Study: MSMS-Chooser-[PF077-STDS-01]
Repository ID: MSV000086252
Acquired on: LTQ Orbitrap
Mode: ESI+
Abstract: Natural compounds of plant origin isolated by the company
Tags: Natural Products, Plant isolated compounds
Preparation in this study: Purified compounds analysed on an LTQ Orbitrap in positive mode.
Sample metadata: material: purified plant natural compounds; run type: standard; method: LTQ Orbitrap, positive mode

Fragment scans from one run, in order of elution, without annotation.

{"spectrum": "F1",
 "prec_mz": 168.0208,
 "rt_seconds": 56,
 "mass": [61.0116,62.0194,62.9908,64.9866,72.9379,78.0141,79.0219,80.0099,90.9483,108.0169,114.9863,123.9919,124.9894,131.0073,134.9202,134.9565,138.0186,144.9883,145.9862,150.9516,152.9311,152.9671],
 "y": [20.61,8.69,58.50,4.56,3.81,100.00,36.47,8.48,3.73,30.57,6.24,17.85,3.42,4.29,4.50,26.68,23.18,25.93,9.28,43.43,3.19,28.56]}

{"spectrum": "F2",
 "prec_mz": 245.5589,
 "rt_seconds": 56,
 "mass": [61.0116,69.0708,71.9301,79.0220,88.9532,90.9482,98.9761,134.9201,137.9437,149.9440,150.9517,152.9309,155.9546,158.9971,161.0468,167.9544,177.0073,184.9772,185.0060,185.9650,197.9472,227.9579],
 "y": [2.97,7.32,2.74,15.92,3.53,2.78,2.94,16.59,3.11,3.73,4.17,9.73,3.49,3.62,3.87,28.39,3.48,4.58,4.62,100.00,2.93,3.82]}

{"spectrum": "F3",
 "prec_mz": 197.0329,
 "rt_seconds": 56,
 "mass": [56.9656,57.0708,79.0220,86.0043,95.0096,97.9952,102.9530,107.0004,116.0056,117.0033,119.0180,125.0111,128.0238,137.0021,137.0293,146.0074,146.0343,147.0053,150.9515,158.0255,167.0310,180.9665],
 "y": [3.85,15.73,6.51,3.31,3.31,2.47,2.22,8.62,100.00,9.26,2.05,15.48,3.12,11.91,37.62,35.42,10.57,5.06,2.60,5.45,31.86,7.83]}

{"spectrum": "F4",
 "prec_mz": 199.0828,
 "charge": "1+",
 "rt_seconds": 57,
 "mass": [57.0708,65.0065,79.0219,121.0686],
 "y": [30.59,14.27,3.91,100.00]}

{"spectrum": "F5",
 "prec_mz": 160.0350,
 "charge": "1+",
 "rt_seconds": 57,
 "mass": [63.9986,65.9944,79.0220,80.0213,80.0254,81.0177,82.0210,118.0019],
 "y": [2.81,4.01,70.31,20.81,60.50,100.00,61.18,2.11]}

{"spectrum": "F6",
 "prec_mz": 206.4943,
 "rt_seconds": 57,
 "mass": [57.0708,61.0116,62.0194,62.9908,73.0654,78.0142,79.0219,114.9865,123.9919,128.1076,134.9567,144.9883,150.9516,152.9671,153.9933,155.9916,168.9630,178.9463,196.9572,197.9598],
 "y": [2.07,13.26,2.68,28.69,3.40,100.00,42.80,2.99,13.06,10.40,9.86,66.26,19.01,16.63,6.73,6.12,12.01,27.49,51.90,3.27]}

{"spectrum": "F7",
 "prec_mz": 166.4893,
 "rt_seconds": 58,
 "mass": [61.0113,62.0191,62.9905,78.0138,79.0216,81.0174,88.0760,114.9861,116.0051,122.9939,123.9913,124.9901,132.9608,134.9562,143.9902,144.9878,145.9857,148.9555,150.9512,150.9707,152.9664,153.9593],
 "y": [19.86,23.29,50.34,100.00,63.38,8.15,9.01,7.66,6.92,7.87,29.81,23.57,11.69,8.68,15.50,18.09,10.68,17.07,26.88,13.43,11.40,10.45]}

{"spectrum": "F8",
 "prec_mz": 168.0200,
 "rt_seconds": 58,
 "mass": [61.0114,62.0192,62.9907,64.9864,72.9376,78.0140,79.0217,80.0097,90.9481,108.0167,114.9862,123.9915,124.9893,131.0074,134.9201,134.9562,138.0183,144.9880,145.9857,150.9512,152.9668,153.9931],
 "y": [22.62,9.17,60.99,5.15,3.73,100.00,37.57,10.20,3.33,30.42,6.34,20.08,2.99,3.73,3.98,26.59,26.71,26.15,7.87,40.53,28.81,3.34]}

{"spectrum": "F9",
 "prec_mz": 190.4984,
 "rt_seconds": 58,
 "mass": [61.0114,62.0193,62.0219,78.0640,79.0218,113.1070,179.9544],
 "y": [19.32,17.57,2.68,2.71,100.00,4.40,34.08]}

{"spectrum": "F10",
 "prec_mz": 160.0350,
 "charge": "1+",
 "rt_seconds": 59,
 "mass": [63.9984,65.9942,79.0218,80.0210,80.0251,81.0175,82.0208,118.0016],
 "y": [3.81,4.17,74.02,22.80,63.77,100.00,67.09,2.14]}

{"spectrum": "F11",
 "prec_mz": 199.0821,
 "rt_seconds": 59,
 "mass": [57.0707,65.0063,74.0968,79.0218,87.0887,100.0757,121.0683,146.9613],
 "y": [28.10,13.12,2.14,7.12,2.16,2.05,100.00,2.17]}

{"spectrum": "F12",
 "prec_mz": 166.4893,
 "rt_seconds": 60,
 "mass": [61.0112,62.0191,62.9906,78.0138,79.0216,81.0173,88.0760,114.9859,122.9934,123.9912,124.9900,132.9605,134.9562,143.9899,144.9876,145.9856,148.9555,150.9512,150.9707,152.9664,153.9593,154.9930],
 "y": [19.47,24.46,48.34,100.00,62.45,7.55,7.60,9.04,8.45,22.92,31.96,10.94,7.98,12.48,16.64,15.39,14.95,23.80,13.06,8.51,11.52,6.39]}

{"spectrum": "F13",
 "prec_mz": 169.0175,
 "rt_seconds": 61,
 "mass": [61.0114,62.9907,64.9864,78.0139,79.0217,80.0097,81.0177,108.0167,109.0149,115.9844,123.9918,124.9893,131.0073,134.9561,136.9521,138.0184,139.0166,145.9860,150.9513,152.9470,152.9668,154.9627],
 "y": [26.17,58.45,30.35,100.00,35.74,49.80,17.79,39.65,84.08,14.42,10.34,23.28,24.43,26.29,13.87,20.84,78.86,35.38,38.62,17.24,22.80,10.64]}

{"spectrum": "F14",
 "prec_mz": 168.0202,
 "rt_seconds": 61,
 "mass": [61.0113,62.0191,62.9905,64.9863,78.0138,79.0215,80.0095,81.0173,90.9478,108.0164,114.9859,123.9912,124.9891,131.0073,134.9195,134.9559,138.0180,144.9876,145.9855,150.9509,152.9310,152.9664],
 "y": [19.41,8.86,55.27,3.90,100.00,36.50,9.07,3.08,3.63,31.35,6.43,17.30,3.47,3.41,4.26,26.81,23.17,25.32,8.81,39.77,3.51,26.27]}

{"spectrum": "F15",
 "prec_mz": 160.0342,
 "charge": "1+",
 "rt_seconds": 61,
 "mass": [63.9984,65.9942,79.0217,80.0210,80.0251,81.0175,82.0208,118.0015],
 "y": [3.20,4.23,73.63,22.07,66.75,100.00,63.33,2.95]}

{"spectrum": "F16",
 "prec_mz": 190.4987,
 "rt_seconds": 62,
 "mass": [61.0114,62.0192,66.9555,79.0218,137.0964,144.9364,179.9545],
 "y": [14.14,15.91,3.05,100.00,3.80,3.58,39.50]}

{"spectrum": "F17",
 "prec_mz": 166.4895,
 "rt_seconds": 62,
 "mass": [61.0113,62.0192,62.9906,78.0138,79.0216,81.0174,114.9860,115.9838,116.0053,122.9937,123.9913,124.9900,132.9607,134.9558,143.9899,144.9877,145.9857,148.9558,150.9511,150.9707,152.9667,153.9592],
 "y": [19.97,24.04,53.03,100.00,64.26,8.15,8.65,7.13,6.61,7.70,23.23,22.19,11.74,10.54,15.92,16.59,14.86,12.31,26.68,12.59,11.60,9.61]}

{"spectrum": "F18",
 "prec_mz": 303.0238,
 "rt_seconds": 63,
 "mass": [61.0114,62.0192,63.0226,72.9376,90.9481,92.0115,105.9173,116.9095,125.9614,137.0119,158.8857,162.9449,165.0068,179.9541,180.9558,183.0173,223.9442,224.9135,224.9460,225.0091,241.9548,242.9562],
 "y": [12.67,89.94,23.96,5.98,5.16,7.38,8.60,5.22,5.42,7.84,5.56,5.77,35.86,10.19,9.31,15.88,36.30,6.29,100.00,31.88,9.17,19.96]}

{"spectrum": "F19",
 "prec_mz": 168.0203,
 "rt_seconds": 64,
 "mass": [61.0113,62.0191,62.9906,64.9864,72.9376,78.0139,79.0216,80.0096,81.0174,90.9480,108.0165,114.9860,123.9913,131.0070,134.9198,134.9560,138.0181,144.9878,145.9857,150.9510,152.9305,152.9666],
 "y": [20.01,7.67,55.47,3.74,3.55,100.00,35.77,8.04,2.67,3.72,31.91,6.26,18.12,5.61,3.76,25.17,28.20,26.68,8.31,38.70,3.68,26.81]}

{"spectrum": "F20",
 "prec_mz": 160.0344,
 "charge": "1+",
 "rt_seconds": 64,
 "mass": [63.9983,65.9941,79.0217,80.0209,80.0250,81.0174,82.0207,118.0016],
 "y": [3.49,3.98,72.02,20.74,62.60,100.00,62.94,3.49]}

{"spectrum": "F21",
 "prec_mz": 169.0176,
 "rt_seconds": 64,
 "mass": [61.0113,62.9906,64.9864,78.0139,79.0216,80.0096,81.0174,108.0165,109.0149,124.9894,130.0109,131.0069,132.0058,134.9559,136.9520,138.0182,139.0164,145.9860,150.9510,152.9470,152.9666,154.9624],
 "y": [27.93,69.78,28.96,100.00,47.63,52.20,20.20,53.61,77.05,12.93,11.65,38.94,10.89,24.38,13.46,29.42,74.66,32.67,46.88,18.98,24.23,18.13]}

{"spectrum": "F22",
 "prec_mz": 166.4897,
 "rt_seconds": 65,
 "mass": [61.0113,62.0192,62.9906,78.0139,79.0217,81.0175,114.9861,115.9835,116.0051,123.9914,124.9900,132.9605,134.9561,143.9899,144.9877,145.9857,148.9561,150.9511,150.9710,152.9667,153.9589,154.9925],
 "y": [20.62,25.78,49.32,100.00,74.37,7.49,9.05,9.63,7.27,21.23,31.84,9.47,7.37,14.44,13.53,17.75,14.42,22.44,9.88,10.99,11.11,7.26]}

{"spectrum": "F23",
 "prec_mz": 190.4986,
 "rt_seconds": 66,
 "mass": [59.0499,61.0115,62.0193,63.0227,79.0219,92.0113,96.8546,115.0759,130.1644,179.9546],
 "y": [4.23,17.70,9.41,3.81,100.00,5.94,3.82,5.49,4.31,39.50]}

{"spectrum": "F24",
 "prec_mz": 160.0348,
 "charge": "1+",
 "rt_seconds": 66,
 "mass": [63.9984,65.9941,79.0217,80.0210,80.0250,81.0174,82.0207,116.0053,118.0015],
 "y": [4.01,4.09,78.03,23.05,65.72,100.00,64.40,2.44,3.29]}

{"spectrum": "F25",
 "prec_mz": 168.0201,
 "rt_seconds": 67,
 "mass": [61.0113,62.0191,62.9906,64.9863,72.9377,78.0139,79.0216,80.0097,90.9478,108.0165,114.9860,123.9914,124.9893,131.0073,134.9199,134.9560,138.0181,144.9878,145.9856,150.9510,152.9309,152.9666],
 "y": [21.18,8.62,61.72,4.67,3.77,100.00,37.57,8.74,3.32,36.45,6.96,19.89,4.02,3.47,4.21,23.54,28.86,26.90,8.68,40.31,3.58,26.81]}

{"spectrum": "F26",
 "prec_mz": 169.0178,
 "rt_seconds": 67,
 "mass": [61.0113,62.0192,62.9907,63.0072,64.9865,78.0140,79.0217,80.0097,81.0177,108.0167,109.0152,124.9896,131.0074,134.9563,136.9522,138.0183,139.0166,145.9859,150.9514,152.9469,152.9668,154.9621],
 "y": [28.08,9.57,51.12,7.89,27.54,100.00,37.87,42.07,16.71,44.58,63.13,10.44,28.17,17.96,11.76,19.62,79.10,35.08,42.60,17.03,24.94,15.06]}

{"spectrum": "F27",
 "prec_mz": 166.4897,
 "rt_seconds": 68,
 "mass": [61.0114,62.0193,62.9907,78.0140,79.0218,81.0176,84.9601,115.9841,116.0052,122.9939,123.9916,124.9903,132.9609,143.9904,144.9881,145.9859,148.9559,150.9514,150.9711,152.9669,153.9598,154.9933],
 "y": [17.37,40.04,54.15,100.00,96.09,11.86,9.27,10.48,13.87,9.73,42.90,42.58,14.03,17.90,12.29,22.01,24.66,23.14,11.65,9.72,15.83,15.00]}

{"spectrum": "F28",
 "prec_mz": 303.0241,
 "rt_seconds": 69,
 "mass": [55.9351,61.0113,62.0191,63.0189,63.0224,71.9296,72.9375,90.9478,92.0054,151.9587,161.9444,162.9450,165.0067,179.9536,180.9548,183.0177,223.9431,224.9117,224.9452,225.0101,241.9545,242.9562],
 "y": [7.22,18.26,93.90,8.39,37.79,9.40,6.59,10.49,5.99,9.97,8.50,9.92,53.52,12.65,12.74,16.86,42.36,13.29,100.00,35.77,12.67,30.49]}

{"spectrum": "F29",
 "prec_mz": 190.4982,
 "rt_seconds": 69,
 "mass": [61.0112,62.0190,63.9981,79.0216,102.0867,113.1073,179.9542],
 "y": [15.84,13.84,6.09,100.00,4.79,5.06,39.40]}

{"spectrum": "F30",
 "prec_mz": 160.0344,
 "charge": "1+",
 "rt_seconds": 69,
 "mass": [63.9984,65.9942,79.0218,80.0211,80.0252,81.0175,82.0208,116.0051,118.0016],
 "y": [3.85,5.01,76.95,22.52,67.63,100.00,68.95,2.84,3.89]}

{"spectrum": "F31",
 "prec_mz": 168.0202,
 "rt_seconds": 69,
 "mass": [61.0114,62.0192,62.9906,64.9864,72.9377,78.0139,79.0217,80.0097,90.9481,108.0166,114.9862,123.9915,124.9893,131.0070,134.9199,134.9562,138.0182,144.9879,145.9858,150.9511,152.9307,152.9667],
 "y": [19.67,8.14,54.79,4.21,3.25,100.00,36.28,8.05,3.51,34.40,6.59,16.60,3.55,4.59,3.98,25.61,28.05,27.42,7.88,37.67,4.24,29.17]}

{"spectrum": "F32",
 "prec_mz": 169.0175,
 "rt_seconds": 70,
 "mass": [61.0114,62.0192,62.9906,63.0071,64.9864,78.0139,79.0217,80.0097,81.0174,108.0165,109.0149,124.9900,131.0069,134.9561,136.9522,138.0180,139.0164,145.9856,150.9511,152.9470,152.9665,154.9624],
 "y": [39.79,12.55,63.33,12.15,24.26,100.00,33.62,49.34,17.77,46.85,64.75,19.37,31.98,26.46,16.88,20.94,82.52,47.95,58.15,18.29,30.64,12.12]}

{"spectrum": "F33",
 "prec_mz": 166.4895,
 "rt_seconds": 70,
 "mass": [61.0114,62.0192,62.9907,64.0150,78.0140,79.0218,81.0176,84.9603,114.9863,115.9838,116.0051,122.9941,123.9916,124.9904,132.9609,143.9903,145.9862,148.9558,150.9512,150.9713,153.9593,154.9928],
 "y": [19.93,38.99,50.15,10.88,100.00,91.85,17.33,11.82,9.76,11.37,10.17,10.74,37.43,54.30,10.41,18.49,26.39,24.22,20.10,15.36,18.04,14.66]}

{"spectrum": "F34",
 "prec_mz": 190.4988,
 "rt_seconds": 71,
 "mass": [56.9542,61.0113,62.0192,79.0217,162.9526,179.9542],
 "y": [5.44,20.32,18.23,100.00,6.00,41.06]}

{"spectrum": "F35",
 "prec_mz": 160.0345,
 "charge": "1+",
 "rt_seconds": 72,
 "mass": [63.9983,65.9941,79.0216,80.0209,80.0250,81.0174,82.0207,116.0050,118.0012],
 "y": [3.21,3.76,75.10,23.22,64.26,100.00,66.31,4.86,3.94]}

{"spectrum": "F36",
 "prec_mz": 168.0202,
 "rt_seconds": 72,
 "mass": [61.0113,62.0191,62.9906,64.9863,72.9376,78.0138,79.0216,80.0096,90.9482,108.0164,114.9860,123.9913,124.9891,131.0071,134.9197,134.9560,138.0181,144.9877,145.9856,150.9509,152.9307,152.9665],
 "y": [20.74,8.87,56.64,3.81,4.05,100.00,36.38,8.40,2.93,37.01,6.01,16.08,3.15,3.97,4.62,24.02,29.39,28.00,9.75,41.82,4.43,26.59]}

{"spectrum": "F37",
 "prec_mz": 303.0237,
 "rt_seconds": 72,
 "mass": [55.9349,61.0112,62.0191,63.0187,63.0224,71.9296,90.9475,137.0117,151.9594,152.9589,165.0063,179.9527,180.9552,183.0168,196.9555,223.9430,224.9115,224.9452,225.0091,241.9544,242.9560,270.3391],
 "y": [5.65,13.93,100.00,6.85,24.90,6.39,7.16,6.20,5.49,6.45,52.78,9.53,12.52,11.83,6.77,44.85,7.36,99.66,33.47,9.70,22.51,6.65]}

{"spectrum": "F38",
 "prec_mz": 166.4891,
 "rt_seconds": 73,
 "mass": [61.0112,62.0190,62.9905,78.0137,79.0215,81.0172,84.9600,114.9858,115.9838,116.0050,122.9933,123.9911,124.9902,132.9609,143.9897,144.9875,145.9853,148.9554,150.9508,150.9708,153.9588,154.9932],
 "y": [17.48,34.42,48.34,100.00,79.69,12.81,11.71,10.44,12.27,13.49,10.99,29.44,44.56,10.51,15.81,9.39,24.41,19.15,25.34,10.88,15.26,9.56]}

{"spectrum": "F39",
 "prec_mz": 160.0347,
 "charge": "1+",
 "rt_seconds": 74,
 "mass": [63.9984,65.9942,79.0217,80.0210,80.0251,81.0175,82.0208,116.0052,118.0016],
 "y": [3.03,4.18,72.95,20.57,63.77,100.00,65.33,5.83,5.51]}

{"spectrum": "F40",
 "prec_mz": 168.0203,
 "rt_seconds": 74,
 "mass": [61.0113,62.0192,62.9906,64.9864,72.9377,78.0139,79.0217,80.0097,81.0173,90.9480,108.0166,114.9861,123.9914,131.0073,134.9199,134.9562,138.0182,144.9879,145.9856,150.9510,152.9306,152.9666],
 "y": [19.70,8.10,54.49,3.97,3.78,100.00,38.28,6.71,3.15,3.74,35.25,5.75,20.08,4.77,4.59,23.30,31.42,22.97,8.70,37.30,3.70,24.61]}

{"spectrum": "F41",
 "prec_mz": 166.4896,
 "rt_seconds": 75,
 "mass": [61.0112,62.0190,62.9905,78.0137,79.0215,81.0172,84.9598,114.9857,115.9837,116.0047,122.9933,123.9912,124.9899,132.9604,134.9559,143.9896,144.9875,145.9855,148.9554,150.9508,150.9707,153.9591],
 "y": [21.68,37.13,47.80,100.00,84.52,10.15,16.22,12.66,9.88,10.06,9.62,36.47,39.67,10.11,8.92,17.87,10.32,18.07,18.40,22.13,11.99,19.45]}

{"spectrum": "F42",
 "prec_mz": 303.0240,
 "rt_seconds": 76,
 "mass": [51.9962,55.9350,61.0112,62.0191,63.0185,63.0223,72.9377,117.1269,137.0113,162.9466,165.0063,179.9529,180.9546,183.0164,223.9429,224.9105,224.9449,225.0098,240.0955,241.9539,242.9553,269.8442],
 "y": [4.64,5.37,16.46,100.00,9.97,23.52,6.90,5.69,9.37,5.83,47.46,15.17,9.97,10.43,43.36,10.43,92.33,37.16,5.87,10.05,30.42,5.89]}

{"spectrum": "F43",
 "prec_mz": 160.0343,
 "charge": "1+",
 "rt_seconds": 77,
 "mass": [63.9983,65.9940,79.0215,80.0208,80.0249,81.0173,82.0206,116.0050,118.0011],
 "y": [3.52,4.39,76.46,22.58,66.85,100.00,65.97,6.51,6.18]}

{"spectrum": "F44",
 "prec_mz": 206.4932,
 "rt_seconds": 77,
 "mass": [61.0113,62.9906,73.0655,74.9199,78.0138,79.0217,79.0804,83.8691,84.9602,123.9919,125.9894,128.1068,134.9559,144.9878,150.9510,152.9667,153.9931,155.9910,168.9616,178.9458,196.9562],
 "y": [17.46,33.96,9.41,5.60,100.00,90.04,4.58,4.31,6.36,23.80,6.90,29.49,11.57,62.70,19.21,16.55,8.08,12.04,20.09,40.72,53.66]}

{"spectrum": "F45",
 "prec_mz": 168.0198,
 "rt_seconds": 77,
 "mass": [61.0113,62.0192,62.9906,64.9863,72.9375,78.0139,79.0217,80.0096,90.9480,108.0165,114.9860,123.9915,131.0071,134.9198,134.9560,138.0182,144.9878,145.9857,150.9511,152.9308,152.9479,152.9667],
 "y": [20.73,8.33,55.27,4.57,3.70,100.00,38.53,8.45,4.21,38.65,6.35,16.33,4.62,5.33,25.07,34.59,28.17,7.62,39.40,4.06,3.52,26.03]}

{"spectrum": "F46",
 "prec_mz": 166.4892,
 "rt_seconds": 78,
 "mass": [61.0112,62.0191,62.9905,64.0148,78.0138,79.0216,81.0173,84.9600,114.9860,115.9841,116.0051,123.9913,124.9898,132.9606,134.9195,143.9895,145.9856,148.9556,150.9509,150.9704,153.9592,154.9928],
 "y": [18.38,39.09,47.90,9.28,99.80,100.00,14.81,20.07,9.90,8.84,13.33,43.33,58.69,8.48,10.38,14.90,28.20,22.18,21.80,11.68,22.20,14.22]}

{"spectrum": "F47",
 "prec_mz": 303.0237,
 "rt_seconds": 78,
 "mass": [55.9351,61.0114,62.0192,63.0187,63.0225,71.9299,72.9375,90.9481,101.1296,105.9170,151.9590,152.9601,165.0065,179.9528,180.9563,183.0180,223.9441,224.9108,224.9456,225.0098,241.9539,242.9562],
 "y": [7.04,10.74,74.71,9.74,19.67,8.23,9.29,7.38,5.70,5.76,8.59,6.20,40.09,6.47,13.09,10.83,39.62,10.82,100.00,30.44,14.58,23.73]}

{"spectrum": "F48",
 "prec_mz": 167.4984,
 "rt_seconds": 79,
 "mass": [61.0112,62.0191,62.9905,72.9375,78.0137,79.0215,84.9599,90.9480,108.0163,114.9859,123.9912,129.0122,134.9195,134.9558,138.0179,144.9876,150.9508,152.9305,152.9664,153.9926],
 "y": [19.59,7.93,54.30,3.16,100.00,36.30,2.17,2.91,22.91,6.46,18.62,2.29,4.00,24.83,19.46,33.23,40.75,3.95,25.90,3.59]}

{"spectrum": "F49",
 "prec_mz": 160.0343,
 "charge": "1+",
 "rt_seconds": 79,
 "mass": [63.9983,65.9940,79.0216,80.0209,80.0250,81.0174,82.0206,116.0050,117.0029,118.0014,125.0103],
 "y": [3.28,3.73,75.73,22.41,68.26,100.00,66.99,9.16,2.36,7.97,2.10]}

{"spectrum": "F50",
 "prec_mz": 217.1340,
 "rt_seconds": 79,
 "mass": [61.0113,79.0064,115.1117,130.0650,157.0108,180.0266,199.0038,217.1335],
 "y": [18.48,2.14,2.00,7.91,100.00,2.30,3.30,27.54]}

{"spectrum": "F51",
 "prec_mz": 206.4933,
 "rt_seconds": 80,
 "mass": [61.0113,62.0192,62.9905,73.0654,78.0138,79.0216,105.0336,114.9861,118.9089,123.9914,128.1066,134.9558,144.9880,150.9510,152.9669,153.9930,155.9908,160.0783,168.9615,178.9455,183.9692,196.9563],
 "y": [15.86,6.72,32.81,10.96,100.00,69.48,5.58,5.13,4.79,8.78,24.78,11.91,55.81,15.88,16.33,9.83,6.29,5.29,15.64,21.67,6.88,53.12]}

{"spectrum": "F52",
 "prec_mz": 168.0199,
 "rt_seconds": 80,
 "mass": [61.0113,62.0191,62.9905,64.9863,72.9375,78.0138,79.0216,80.0095,81.0176,90.9479,108.0164,114.9860,123.9913,131.0069,134.9198,134.9559,138.0180,144.9877,145.9855,150.9509,152.9304,152.9665],
 "y": [19.68,10.33,59.57,4.03,2.98,100.00,39.89,7.52,2.97,4.30,44.19,6.42,16.94,6.81,4.37,25.39,35.25,26.61,7.90,40.70,3.49,26.54]}

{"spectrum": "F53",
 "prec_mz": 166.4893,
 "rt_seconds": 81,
 "mass": [61.0114,62.0191,62.9906,78.0139,79.0216,81.0174,84.9600,114.9862,115.9842,116.0050,123.9914,124.9902,132.9609,134.9561,143.9904,144.9878,145.9855,148.9559,150.9509,150.9708,153.9594,154.9926],
 "y": [17.11,33.01,46.36,100.00,80.37,16.60,21.85,12.27,8.52,14.53,32.20,42.04,9.96,7.68,8.08,12.83,21.41,14.71,23.56,10.77,15.03,10.16]}

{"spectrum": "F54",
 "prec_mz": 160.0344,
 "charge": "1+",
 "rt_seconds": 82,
 "mass": [63.9984,65.9941,79.0217,80.0209,80.0251,81.0174,82.0207,116.0051,117.0029,118.0015,125.0105],
 "y": [3.78,3.40,74.71,21.96,66.85,100.00,65.97,11.67,3.09,7.07,3.01]}

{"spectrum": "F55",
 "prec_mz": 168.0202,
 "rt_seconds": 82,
 "mass": [61.0113,62.0192,62.9906,64.9864,72.9376,78.0139,79.0217,80.0097,90.9480,108.0165,114.9862,123.9914,124.9897,131.0072,134.9197,134.9561,138.0182,144.9878,145.9855,150.9510,152.9302,152.9667],
 "y": [18.32,9.39,57.37,3.57,4.06,100.00,38.18,7.70,4.31,41.41,3.89,20.01,4.58,5.41,5.98,21.97,37.92,26.86,8.67,38.77,4.39,25.93]}

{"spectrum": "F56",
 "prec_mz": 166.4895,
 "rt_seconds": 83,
 "mass": [61.0113,62.0191,62.9906,78.0139,79.0217,81.0174,84.9601,88.0760,116.0053,123.9913,124.9902,132.9606,134.9197,134.9561,143.9898,144.9873,145.9861,148.9555,150.9510,150.9704,152.9666,153.9592],
 "y": [22.36,33.62,45.41,100.00,78.08,11.49,22.72,6.75,13.45,31.74,34.11,9.31,8.15,8.46,12.34,17.37,22.38,11.47,25.73,8.87,11.25,12.12]}

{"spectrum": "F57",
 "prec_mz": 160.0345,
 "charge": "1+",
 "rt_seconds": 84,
 "mass": [63.9985,65.9943,79.0217,80.0210,80.0251,81.0175,82.0208,116.0053,117.0029,118.0016,125.0106],
 "y": [3.25,4.11,76.81,22.41,66.31,100.00,63.72,15.78,3.51,7.59,2.75]}

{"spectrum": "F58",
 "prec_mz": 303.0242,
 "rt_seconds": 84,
 "mass": [55.9352,61.0113,62.0192,63.0187,63.0225,71.9298,75.9895,79.0217,155.0221,163.1801,165.0066,179.9539,180.9570,182.0430,183.0182,215.2267,223.9437,224.9112,224.9460,225.0088,241.9548,242.9565],
 "y": [6.60,15.80,98.73,8.29,20.98,7.73,4.93,6.23,6.92,5.68,45.85,8.45,16.30,6.08,8.89,5.69,44.56,7.46,100.00,29.76,8.69,23.35]}

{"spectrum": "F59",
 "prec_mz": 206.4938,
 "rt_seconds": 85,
 "mass": [57.0540,61.0113,62.9906,63.0480,73.0654,78.0139,79.0217,88.0841,123.9915,128.1068,134.9561,144.9879,150.9512,152.9670,153.9930,155.9910,167.0635,168.9618,178.9455,196.9561],
 "y": [5.18,18.16,37.33,5.43,9.78,100.00,84.57,6.32,13.29,28.39,16.42,73.97,19.21,14.42,9.61,10.42,6.28,17.82,34.62,51.32]}

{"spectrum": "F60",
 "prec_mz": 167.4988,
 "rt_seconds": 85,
 "mass": [61.0113,62.0192,62.9906,72.9376,78.0139,79.0216,84.9602,90.9480,108.0165,114.9860,123.9914,125.9893,129.0126,134.9196,134.9560,138.0182,144.9878,150.9510,152.9308,152.9667,153.9929],
 "y": [19.19,8.57,51.51,3.23,100.00,37.57,3.29,3.51,24.54,7.98,18.90,2.40,2.30,5.11,24.82,22.25,37.57,39.65,3.96,26.54,3.39]}

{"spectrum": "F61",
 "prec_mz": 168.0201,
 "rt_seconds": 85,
 "mass": [61.0113,62.0191,62.9905,64.9863,72.9376,78.0138,79.0215,80.0095,108.0164,114.9858,123.9913,124.9898,131.0068,134.9195,134.9558,138.0180,144.9876,145.9854,150.9509,152.9306,152.9472,152.9664],
 "y": [19.42,9.58,57.91,4.24,3.85,100.00,39.21,8.62,46.66,4.99,20.31,4.55,4.46,4.85,24.73,37.62,24.57,6.96,40.72,4.52,3.85,25.56]}

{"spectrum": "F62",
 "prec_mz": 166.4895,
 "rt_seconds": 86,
 "mass": [61.0114,62.0192,62.9907,78.0140,79.0218,81.0175,84.9602,114.9862,115.9843,116.0055,123.9915,124.9903,132.9609,133.9970,134.9198,143.9897,144.9881,145.9858,148.9561,150.9512,153.9596,154.9936],
 "y": [21.44,44.97,42.36,100.00,94.97,15.73,33.67,10.56,10.96,13.37,41.97,49.73,11.77,8.29,8.29,16.33,10.77,27.25,18.03,24.46,17.65,11.91]}

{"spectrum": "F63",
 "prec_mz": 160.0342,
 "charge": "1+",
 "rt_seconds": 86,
 "mass": [63.9984,65.9941,79.0217,80.0209,80.0250,81.0174,82.0207,116.0052,117.0028,118.0014,125.0104],
 "y": [4.10,3.86,71.73,21.52,64.01,100.00,64.11,16.65,4.21,8.22,3.18]}
